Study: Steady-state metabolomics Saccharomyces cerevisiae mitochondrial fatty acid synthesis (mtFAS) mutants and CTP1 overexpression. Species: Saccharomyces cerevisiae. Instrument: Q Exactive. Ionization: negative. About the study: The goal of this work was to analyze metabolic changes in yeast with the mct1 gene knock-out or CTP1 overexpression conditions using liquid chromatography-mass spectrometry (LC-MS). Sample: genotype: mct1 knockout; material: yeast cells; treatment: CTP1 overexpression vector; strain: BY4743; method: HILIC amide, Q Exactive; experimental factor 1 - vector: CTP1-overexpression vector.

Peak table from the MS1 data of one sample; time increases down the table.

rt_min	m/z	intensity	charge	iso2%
8.41	133.014	5.9e6	-	-
8.41	111.020	5.4e6	-	-
8.41	161.009	5.0e6	-	-
8.41	175.061	4.5e6	-	-
8.41	111.009	4.2e6	-	-
8.41	173.093	3.9e6	-	-
8.41	157.026	3.8e6	-	-
8.41	207.089	3.8e6	-	-
8.42	95.014	1.8e7	1	-
8.42	294.119	1.4e7	1	-
8.42	175.025	1.1e7	-	-
8.42	276.108	4.3e6	-	-
8.42	232.082	4.1e6	-	-
8.42	156.067	4.1e6	-	-
8.45	164.072	1.7e7	-	-
8.45	96.960	6.6e6	-	-
8.45	172.098	6.6e6	-	-
8.45	83.014	5.2e6	-	-
8.45	111.020	4.3e6	-	-
8.45	175.061	3.9e6	-	-
8.45	72.993	1.7e7	-	-
8.45	103.004	1.2e7	-	-
8.45	75.009	1.0e7	-	-
8.45	145.014	8.6e6	-	-
8.45	105.020	8.6e6	-	-
8.45	115.004	7.7e6	-	-
8.45	83.025	4.4e6	-	-
8.46	294.119	1.7e7	1	-
8.46	149.046	1.2e7	-	-
8.46	147.030	6.8e6	-	-
8.46	161.009	4.0e6	-	-
8.47	99.009	1.6e7	1	-
8.47	98.025	7.3e6	-	-
8.47	141.019	7.2e6	-	-
8.48	164.072	1.4e7	1	-
8.48	175.025	1.2e7	-	-
8.48	159.030	1.1e7	1	-
8.48	117.020	8.8e6	-	-
8.48	111.009	5.7e6	-	-
8.48	156.067	5.7e6	1	-
8.48	127.004	5.5e6	-	-
8.48	223.046	4.8e6	-	-
8.48	157.014	3.7e6	-	-
8.48	173.009	3.7e6	-	-
8.48	220.065	2.0e7	-	-
8.48	135.030	1.2e7	-	-
8.48	366.109	1.1e7	-	-
8.48	244.119	1.1e7	-	-
8.48	360.130	7.7e6	-	-
8.48	191.020	7.3e6	-	-
8.48	276.108	7.2e6	-	-
8.48	133.014	6.4e6	-	-
8.48	199.038	5.9e6	-	-
8.48	214.108	5.2e6	-	-
8.48	172.098	4.9e6	-	-
8.48	222.077	3.8e6	-	-
8.48	324.075	3.7e6	-	-
8.49	87.009	1.2e7	-	-
8.51	72.993	1.8e7	-	-
8.51	75.009	1.3e7	-	-
8.51	294.119	1.2e7	-	-
8.51	217.030	1.0e7	-	-
8.51	105.020	9.6e6	-	-
8.51	117.020	8.5e6	-	-
8.51	98.025	5.4e6	-	-
8.53	116.929	1.9e7	-	-
8.53	424.031	7.8e6	1	-
8.53	294.098	5.2e6	-	-
8.53	72.993	2.1e7	-	-
8.53	292.140	2.0e7	1	-
8.53	217.030	1.6e7	-	-
8.53	103.004	1.3e7	-	-
8.53	220.065	1.2e7	-	-
8.53	105.020	1.1e7	-	-
8.53	149.046	1.1e7	-	-
8.53	310.096	1.0e7	-	-
8.53	115.004	1.0e7	-	-
8.53	230.051	7.8e6	-	-
8.53	96.960	5.0e6	-	-
8.53	161.009	4.9e6	-	-
8.53	203.083	4.8e6	-	-
8.53	245.043	4.5e6	-	-
8.53	335.091	4.3e6	1	-
8.53	343.122	4.1e6	-	-
8.53	111.020	4.1e6	-	-
8.53	88.004	3.5e6	-	-
8.54	164.072	1.7e7	1	-
8.54	366.109	1.2e7	-	-
8.54	135.030	1.1e7	-	-
8.54	276.108	6.4e6	-	-
8.54	379.172	5.5e6	-	-
8.54	214.108	4.7e6	-	-
8.54	172.098	4.7e6	-	-
8.54	326.124	4.6e6	-	-
8.54	173.009	4.4e6	-	-
8.54	205.083	4.1e6	-	-
8.54	278.981	4.0e6	-	-
8.54	290.088	3.6e6	-	-
8.55	72.993	1.9e7	-	-
8.55	116.072	1.7e7	1	-
8.55	175.025	1.4e7	-	-
8.55	83.014	1.1e7	-	-
8.55	105.020	1.1e7	-	-
8.55	159.030	9.3e6	-	-
8.55	145.014	8.8e6	-	-
8.55	117.020	8.8e6	-	-
8.55	115.004	8.8e6	-	-
8.55	111.009	8.5e6	-	-
8.55	141.020	7.3e6	1	-
8.55	147.030	6.7e6	-	-
8.55	102.028	6.4e6	-	-
8.55	156.067	6.1e6	-	-
8.55	133.014	6.0e6	-	-
8.55	127.004	5.1e6	-	-
8.55	157.014	3.9e6	-	-
8.55	355.088	7.3e6	-	-
8.55	353.072	4.4e6	-	-
8.55	253.056	4.1e6	-	-
8.57	72.993	1.5e7	-	-
8.57	175.025	1.3e7	-	-
8.57	98.025	8.5e6	-	-
8.57	105.020	7.1e6	-	-
8.57	145.014	6.7e6	-	-
8.57	83.025	4.6e6	-	-
8.57	122.036	3.4e6	-	-
8.59	149.046	1.2e7	-	-
8.59	294.119	4.9e6	-	-
8.59	173.009	3.7e6	-	-
8.60	202.108	1.9e7	1	-
8.60	72.993	1.9e7	-	-
8.60	73.029	1.5e7	1	-
8.60	75.009	1.4e7	-	-
8.60	175.025	1.4e7	1	-
8.60	292.140	1.4e7	-	-
8.60	116.929	1.3e7	-	-
8.60	174.077	1.3e7	1	-
8.60	188.093	1.2e7	-	-
8.60	125.025	1.2e7	1	-
8.60	217.030	1.2e7	1	-
8.60	83.014	1.1e7	1	-
8.60	128.036	1.0e7	1	-
8.60	145.014	1.0e7	1	-
8.60	105.020	9.8e6	-	-
8.60	205.083	9.7e6	-	-
8.60	115.004	9.3e6	1	-
8.60	111.009	9.1e6	-	-
8.60	278.124	8.6e6	-	-
8.60	97.030	6.9e6	-	-
8.60	310.096	6.7e6	1	-
8.60	147.030	6.1e6	-	-
8.60	127.004	5.7e6	-	-
8.60	96.960	5.1e6	-	-
8.60	222.062	3.9e6	-	-
8.60	207.051	3.6e6	-	-
8.60	229.048	2.2e7	-	-
8.60	342.119	1.6e7	1	-
8.60	148.044	1.6e7	-	-
8.60	252.088	1.4e7	1	-
8.60	164.072	1.4e7	1	-
8.60	366.109	1.1e7	-	-
8.60	220.065	7.7e6	-	-
8.60	290.088	5.7e6	-	-
8.60	424.146	4.7e6	-	-
8.60	245.043	4.4e6	-	-
8.60	244.119	4.2e6	-	-
8.60	379.172	4.2e6	-	-
8.60	360.130	4.0e6	1	-
8.60	525.115	3.9e6	-	-
8.60	276.108	3.9e6	-	-
8.60	236.093	3.7e6	-	-
8.60	172.098	3.7e6	-	-
8.60	326.124	3.6e6	-	-
8.60	156.067	1.0e7	1	-
8.60	355.088	8.6e6	-	-
8.60	353.072	5.8e6	-	-
8.60	214.108	3.7e6	-	-
8.60	371.083	3.6e6	-	-
8.61	162.049	4.3e6	-	-
8.61	85.030	2.0e7	-	-
8.61	401.075	3.8e6	-	-
8.62	357.104	5.6e6	-	-
8.62	158.082	4.2e6	-	-
8.63	99.009	2.1e7	-	-
8.63	159.030	1.6e7	-	-
8.63	175.025	1.6e7	-	-
8.63	117.020	1.1e7	-	-
8.63	141.020	9.0e6	-	-
8.63	223.046	5.8e6	-	-
8.63	237.061	5.7e6	-	-
8.63	83.025	3.9e6	-	-
8.63	157.014	3.7e6	-	-
8.63	235.046	4.1e6	-	-
8.64	98.025	7.3e6	-	-
8.64	145.014	1.9e7	-	-
8.64	72.993	1.9e7	-	-
8.64	73.029	1.4e7	-	-
8.64	103.004	1.4e7	-	-
8.64	75.009	1.4e7	-	-
8.64	135.030	1.1e7	-	-
8.64	105.020	1.1e7	-	-
8.64	115.004	9.1e6	-	-
8.64	163.025	8.9e6	-	-
8.64	191.020	6.9e6	-	-
8.64	133.014	5.8e6	-	-
8.65	202.108	1.6e7	1	-
8.65	292.140	1.2e7	-	-
8.65	205.083	9.2e6	-	-
8.65	342.119	8.4e6	-	-
8.65	220.065	7.1e6	-	-
8.65	114.056	6.1e6	-	-
8.65	96.960	4.7e6	-	-
8.65	229.048	3.6e6	-	-
8.65	326.124	3.5e6	-	-
8.66	156.067	1.3e7	-	-
8.66	164.072	1.2e7	-	-
8.66	131.091	5.7e6	-	-
8.66	158.082	5.4e6	-	-
8.67	95.014	2.2e7	-	-
8.67	72.993	1.7e7	-	-
8.67	175.025	1.5e7	-	-
8.67	71.016	1.5e7	-	-
8.67	159.030	1.5e7	-	-
8.67	103.004	1.1e7	-	-
8.67	117.020	1.1e7	-	-
8.67	115.004	9.3e6	-	-
8.67	105.020	9.1e6	-	-
8.67	141.020	8.8e6	-	-
8.67	98.025	8.3e6	-	-
8.67	147.030	6.5e6	-	-
8.67	83.025	4.8e6	-	-
8.67	157.014	4.0e6	-	-
8.68	164.072	2.2e7	-	-
8.68	148.044	2.2e7	-	-
8.68	366.109	1.6e7	-	-
8.68	156.067	1.5e7	1	-
8.68	252.088	1.3e7	1	-
8.68	158.082	1.1e7	-	-
8.68	200.093	1.1e7	-	-
8.68	310.096	8.4e6	-	-
8.68	290.088	8.1e6	-	-
8.68	230.103	7.9e6	-	-
8.68	424.146	7.9e6	-	-
8.68	270.146	7.7e6	-	-
8.68	203.083	7.1e6	-	-
8.68	96.960	6.4e6	-	-
8.68	244.119	6.2e6	-	-
8.68	424.031	6.1e6	-	-
8.68	259.130	5.4e6	-	-
8.68	254.067	4.9e6	-	-
8.68	260.114	4.9e6	-	-
8.68	172.098	4.7e6	-	-
8.68	214.108	4.7e6	-	-
8.68	236.093	4.6e6	-	-
8.68	357.089	4.3e6	-	-
8.68	200.057	4.1e6	-	-
8.68	241.012	4.1e6	-	-
8.68	212.093	3.9e6	-	-
8.68	255.054	3.9e6	-	-
8.68	511.099	3.8e6	-	-
8.69	89.028	1.4e7	-	-
8.69	72.993	1.3e7	-	-
8.69	217.030	8.8e6	-	-
8.69	105.020	7.1e6	-	-
8.70	83.014	5.4e6	-	-
8.73	72.993	1.6e7	-	-
8.73	148.044	1.5e7	-	-
8.73	174.077	1.2e7	-	-
8.73	103.004	1.2e7	-	-
8.73	158.082	1.1e7	-	-
8.73	135.030	9.5e6	-	-
8.73	191.020	9.4e6	-	-
8.73	163.025	9.3e6	-	-
8.73	115.004	8.3e6	-	-
8.73	83.014	7.4e6	-	-
8.73	105.020	7.3e6	-	-
8.73	133.014	5.8e6	-	-
8.73	147.030	5.8e6	-	-
8.73	141.020	5.1e6	1	-
8.73	161.009	5.1e6	-	-
8.73	97.030	5.0e6	-	-
8.73	173.009	3.6e6	-	-
8.74	175.025	1.3e7	1	-
8.74	164.072	1.3e7	-	-
8.74	159.030	7.9e6	1	-
8.74	117.020	7.5e6	-	-
8.74	156.067	5.7e6	-	-
8.74	111.009	4.9e6	-	-
8.74	127.004	4.9e6	-	-
8.74	511.099	4.2e6	-	-
8.74	355.088	5.7e6	-	-
8.74	223.046	5.3e6	-	-
8.74	353.072	4.3e6	-	-
8.74	234.062	3.9e6	-	-
8.74	200.093	1.0e7	-	-
8.74	113.036	9.1e6	-	-
8.74	96.960	8.3e6	-	-
8.74	260.114	5.7e6	-	-
8.74	244.119	5.6e6	-	-
8.74	111.020	4.6e6	-	-
8.74	270.146	4.5e6	-	-
8.74	189.088	4.3e6	-	-
8.74	114.020	4.0e6	-	-
8.74	203.083	3.7e6	-	-
8.75	85.030	2.2e7	-	-
8.76	145.014	9.5e6	-	-
8.76	217.030	8.3e6	-	-
8.77	193.035	1.5e7	-	-
8.77	164.072	1.4e7	-	-
8.77	158.082	8.6e6	-	-
8.78	366.109	1.2e7	-	-
8.78	83.014	3.9e6	-	-
8.80	610.167	4.9e6	-	-
8.81	164.072	2.0e7	1	-
8.81	158.082	9.2e6	-	-
8.81	424.031	8.0e6	-	-
8.81	252.088	7.8e6	-	-
8.81	246.109	6.9e6	-	-
8.81	212.093	3.6e6	-	-
8.81	336.076	3.6e6	-	-
8.81	148.044	2.2e7	-	-
8.81	426.107	2.1e7	1	4
8.81	424.146	1.8e7	1	4
8.81	278.981	1.5e7	1	-
8.81	128.036	1.5e7	1	-
8.81	466.173	8.5e6	-	-
8.81	218.103	8.2e6	-	-
8.81	96.960	5.9e6	-	-
8.81	326.124	5.8e6	1	-
8.81	236.093	5.7e6	-	-
8.81	379.172	5.1e6	1	-
8.81	214.108	4.5e6	-	-
8.81	172.098	4.5e6	-	-
8.81	357.089	4.4e6	-	-
8.81	351.141	4.2e6	-	-
8.82	175.025	5.7e6	-	-
8.82	83.014	3.9e6	-	-
8.82	90.010	3.7e6	-	-
8.82	134.036	3.6e6	-	-
8.82	85.030	2.0e7	-	-
8.82	174.052	2.0e7	1	6
8.82	145.014	1.7e7	-	-
8.82	114.020	1.1e7	-	-
8.82	99.009	8.8e6	-	-
8.82	115.004	8.7e6	-	-
8.82	72.993	8.5e6	-	-
8.82	111.020	8.4e6	-	-
8.82	103.004	8.2e6	-	-
8.82	191.020	7.8e6	-	-
8.82	117.929	6.2e6	-	-
8.82	163.025	5.9e6	-	-
8.82	161.009	5.7e6	-	-
8.82	135.030	5.4e6	-	-
8.82	105.020	4.8e6	-	-
8.82	111.009	4.7e6	-	-
8.82	133.014	4.6e6	-	-
8.82	95.025	4.3e6	-	-
8.82	173.009	3.9e6	-	-
8.85	71.014	2.0e7	-	-
8.85	180.067	1.7e7	-	-
8.85	193.035	5.0e6	-	-
8.86	200.056	2.2e7	-	-
8.86	113.036	1.9e7	-	-
8.86	128.036	1.5e7	1	-
8.86	148.044	1.4e7	-	-
8.86	164.072	1.3e7	-	-
8.86	215.033	7.2e6	1	40
8.86	158.082	6.2e6	-	-
8.86	114.020	6.1e6	-	-
8.86	200.093	5.8e6	-	-
8.88	180.067	8.8e6	-	-
8.88	424.146	7.5e6	1	-
8.88	426.107	6.7e6	1	-
8.89	83.025	6.9e6	-	-
8.89	98.025	4.6e6	-	-
8.89	91.030	3.5e6	-	-
8.89	188.093	1.6e7	1	-
8.89	113.036	1.6e7	1	-
8.89	278.981	1.5e7	1	-
8.89	128.036	1.4e7	-	-
8.89	202.108	9.9e6	1	-
8.89	367.105	9.5e6	-	-
8.89	148.044	9.2e6	-	-
8.89	292.140	9.1e6	1	-
8.89	164.072	8.4e6	-	-
8.89	255.110	5.6e6	-	-
8.89	130.091	5.5e6	-	-
8.89	352.064	5.4e6	-	-
8.89	114.020	4.9e6	-	-
8.89	195.051	4.8e6	1	-
8.89	379.172	4.7e6	-	-
8.89	259.130	4.4e6	-	-
8.89	310.096	4.4e6	-	-
8.89	466.173	4.1e6	-	-
8.89	117.929	4.1e6	-	-
8.89	158.082	4.0e6	-	-
8.89	220.065	3.9e6	-	-
8.91	215.033	1.1e7	-	-
8.91	174.052	9.7e6	-	-
8.91	75.009	6.9e6	-	-
8.91	83.014	5.9e6	-	-
